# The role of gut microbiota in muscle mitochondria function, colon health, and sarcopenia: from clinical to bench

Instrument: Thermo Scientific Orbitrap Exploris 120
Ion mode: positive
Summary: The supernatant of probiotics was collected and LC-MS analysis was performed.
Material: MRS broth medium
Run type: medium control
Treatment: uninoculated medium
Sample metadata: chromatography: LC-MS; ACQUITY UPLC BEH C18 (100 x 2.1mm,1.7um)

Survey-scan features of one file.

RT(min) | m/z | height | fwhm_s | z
1.82 | 578.3 | 6.5e5 | 8 | -
1.82 | 81.5 | 6.1e5 | 13 | -
1.83 | 272.1 | 2.8e6 | 7 | -
1.83 | 724.5 | 2.7e6 | 10 | -
1.83 | 724.1 | 2.2e6 | 11 | 1
1.83 | 375.2 | 2.1e6 | 3 | -
1.83 | 739.1 | 1.8e6 | 7 | -
1.83 | 305.1 | 1.7e6 | 7 | -
1.83 | 700.8 | 1.7e6 | 13 | -
1.83 | 482.3 | 1.6e6 | 7 | -
1.83 | 732.5 | 1.6e6 | 12 | -
1.83 | 223.1 | 1.5e6 | 3 | -
1.83 | 700.5 | 1.3e6 | 23 | -
1.83 | 801.3 | 8.7e5 | 7 | -
1.83 | 1114.2 | 7.7e5 | 5 | -
1.83 | 160.1 | 7.3e5 | 23 | -
1.83 | 812.8 | 6.8e5 | 5 | -
1.83 | 162.1 | 6.5e5 | 25 | -
1.83 | 1053.4 | 6.2e5 | 9 | -
1.83 | 1038.4 | 5.5e5 | 9 | -
1.83 | 1053.0 | 5.5e5 | 7 | -
1.84 | 701.1 | 6.8e5 | 9 | -
1.84 | 790.5 | 5.9e5 | 9 | -
1.85 | 205.1 | 7.3e6 | 5 | 1
1.85 | 227.0 | 2.2e6 | 5 | -
1.85 | 312.1 | 1.4e6 | 7 | -
1.85 | 1091.2 | 1.3e6 | 3 | 1
1.85 | 120.1 | 1.3e6 | 7 | -
1.85 | 141.1 | 1.2e6 | 5 | -
1.85 | 547.3 | 9.4e5 | 7 | -
1.85 | 155.2 | 9.0e5 | 3 | -
1.85 | 807.2 | 8.8e5 | 4 | -
1.85 | 577.9 | 8.7e5 | 7 | -
1.85 | 324.2 | 8.3e5 | 5 | -
1.85 | 823.0 | 7.3e5 | 5 | -
1.85 | 323.1 | 6.9e5 | 4 | -
1.85 | 1044.7 | 5.4e5 | 3 | -
1.87 | 70.1 | 3.0e6 | 4 | -
1.87 | 931.1 | 2.0e6 | 17 | -
1.87 | 930.6 | 1.8e6 | 19 | -
